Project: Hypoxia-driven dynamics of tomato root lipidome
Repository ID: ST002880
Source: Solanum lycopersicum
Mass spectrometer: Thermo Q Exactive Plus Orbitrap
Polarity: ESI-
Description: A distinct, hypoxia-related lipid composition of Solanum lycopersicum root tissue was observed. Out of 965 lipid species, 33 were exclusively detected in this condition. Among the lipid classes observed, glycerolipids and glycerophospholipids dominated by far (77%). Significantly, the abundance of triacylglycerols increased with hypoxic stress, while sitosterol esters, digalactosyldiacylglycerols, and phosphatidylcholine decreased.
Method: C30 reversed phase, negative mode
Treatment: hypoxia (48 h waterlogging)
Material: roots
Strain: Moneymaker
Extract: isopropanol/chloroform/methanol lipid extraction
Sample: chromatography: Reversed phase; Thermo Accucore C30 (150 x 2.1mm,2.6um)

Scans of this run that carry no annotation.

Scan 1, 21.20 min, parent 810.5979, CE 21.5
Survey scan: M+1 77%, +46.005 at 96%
90.069 (3), 100.932 (15), 115.919 (32), 158.974 (90), 277.185 (3), 277.217 (100), 277.248 (3), 353.343 (32), 550.388 (6), 810.602 (60)

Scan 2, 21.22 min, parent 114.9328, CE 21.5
68.994 (16), 71.012 (2), 71.049 (2), 97.930 (11), 99.924 (61), 114.933 (100)

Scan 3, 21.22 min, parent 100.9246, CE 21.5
99.924 (33), 100.925 (33), 100.932 (100), 100.966 (1)

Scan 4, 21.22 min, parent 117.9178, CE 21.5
99.924 (100), 100.924 (14), 101.923 (5), 117.918 (34)

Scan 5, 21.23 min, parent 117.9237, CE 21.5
99.924 (55), 100.924 (9), 101.923 (3), 117.927 (100)

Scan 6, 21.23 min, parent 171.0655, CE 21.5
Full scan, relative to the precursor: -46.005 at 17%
80.015 (9), 109.064 (13), 115.919 (12), 127.075 (100), 127.111 (16), 171.065 (64)

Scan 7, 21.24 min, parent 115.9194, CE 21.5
70.402 (2), 99.924 (12), 115.919 (100)

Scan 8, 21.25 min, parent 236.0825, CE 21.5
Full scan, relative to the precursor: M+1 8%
69.936 (8), 71.019 (32), 87.923 (10), 91.930 (24), 103.919 (23), 107.925 (14), 120.107 (8), 145.930 (11), 162.893 (11), 174.009 (33), 176.025 (99), 178.040 (100), 203.940 (19), 204.940 (12), 236.083 (21)

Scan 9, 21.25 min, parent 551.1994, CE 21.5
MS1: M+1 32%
68.994 (10), 104.983 (2), 112.984 (100), 328.100 (2), 341.798 (2), 392.748 (2)

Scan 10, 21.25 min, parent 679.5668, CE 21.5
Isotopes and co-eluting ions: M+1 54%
64.011 (1), 96.074 (2), 138.907 (1), 205.159 (2), 322.282 (2), 576.696 (2), 679.568 (100)

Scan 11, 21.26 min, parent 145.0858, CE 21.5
83.049 (4), 99.924 (6), 100.932 (71), 101.059 (5), 101.933 (6), 115.919 (100), 116.919 (12), 116.927 (6), 145.086 (2)

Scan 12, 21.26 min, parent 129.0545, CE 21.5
71.053 (83), 85.028 (60), 99.924 (100), 101.023 (19), 111.030 (19), 129.054 (32)

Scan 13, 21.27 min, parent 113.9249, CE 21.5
57.033 (2), 59.049 (2), 68.994 (51), 69.998 (47), 70.028 (1), 70.878 (6), 81.088 (1), 97.930 (12), 113.925 (100)

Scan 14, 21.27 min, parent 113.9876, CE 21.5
57.033 (2), 59.049 (2), 68.994 (100), 69.998 (86), 97.930 (23), 113.988 (18)

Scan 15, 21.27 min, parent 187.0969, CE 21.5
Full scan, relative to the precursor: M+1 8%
59.012 (3), 99.924 (4), 116.927 (3), 125.096 (51), 126.099 (4), 142.897 (9), 143.898 (13), 158.892 (17), 159.893 (22), 187.097 (100)

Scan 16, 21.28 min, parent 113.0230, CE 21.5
68.994 (100)

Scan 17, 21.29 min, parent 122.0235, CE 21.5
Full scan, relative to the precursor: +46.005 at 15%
71.053 (12), 71.058 (24), 94.028 (39), 95.012 (6), 122.023 (100)

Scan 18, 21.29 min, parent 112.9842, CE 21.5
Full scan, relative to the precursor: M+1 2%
68.994 (100), 112.984 (9)

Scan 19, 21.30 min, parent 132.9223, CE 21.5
100.932 (9), 115.919 (100), 116.920 (6), 132.922 (20)

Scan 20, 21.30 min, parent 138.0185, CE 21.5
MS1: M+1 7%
52.995 (3), 59.957 (2), 70.972 (3), 108.021 (10), 111.007 (3), 138.019 (100)

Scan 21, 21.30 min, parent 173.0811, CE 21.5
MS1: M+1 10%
57.072 (2), 59.012 (5), 99.924 (11), 100.932 (5), 111.080 (51), 115.919 (7), 116.927 (11), 129.091 (6), 129.878 (7), 156.894 (4), 164.965 (3), 173.081 (100)

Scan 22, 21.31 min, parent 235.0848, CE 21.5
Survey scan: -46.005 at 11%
70.986 (77), 90.932 (78), 102.932 (25), 103.919 (34), 106.927 (19), 107.034 (16), 128.984 (32), 132.006 (15), 145.016 (100), 145.930 (15), 146.958 (71), 160.891 (19), 173.010 (39), 178.040 (19), 202.939 (44)

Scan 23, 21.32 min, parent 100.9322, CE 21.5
99.924 (29), 100.902 (1), 100.925 (32), 100.932 (100)

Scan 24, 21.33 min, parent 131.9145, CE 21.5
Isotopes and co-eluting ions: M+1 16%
70.955 (3), 99.924 (7), 100.932 (7), 115.919 (100)

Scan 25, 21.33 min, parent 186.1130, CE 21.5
66.024 (3), 82.068 (2), 99.925 (3), 125.096 (62), 142.897 (13), 158.892 (17), 186.113 (100)

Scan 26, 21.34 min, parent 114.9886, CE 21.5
68.994 (22), 97.930 (13), 99.924 (100)

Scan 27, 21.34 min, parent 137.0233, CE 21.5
70.899 (57), 70.902 (13), 93.033 (89), 108.020 (10), 137.023 (100)

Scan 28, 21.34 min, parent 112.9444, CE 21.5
68.994 (100)

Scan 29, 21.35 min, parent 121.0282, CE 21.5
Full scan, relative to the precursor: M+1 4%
68.926 (48), 68.930 (7), 94.028 (3), 103.078 (2), 121.028 (100)

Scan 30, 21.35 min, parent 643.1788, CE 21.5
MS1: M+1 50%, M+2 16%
100.932 (26), 112.985 (3), 115.919 (53), 135.135 (2), 158.974 (100), 291.815 (2), 403.126 (2)
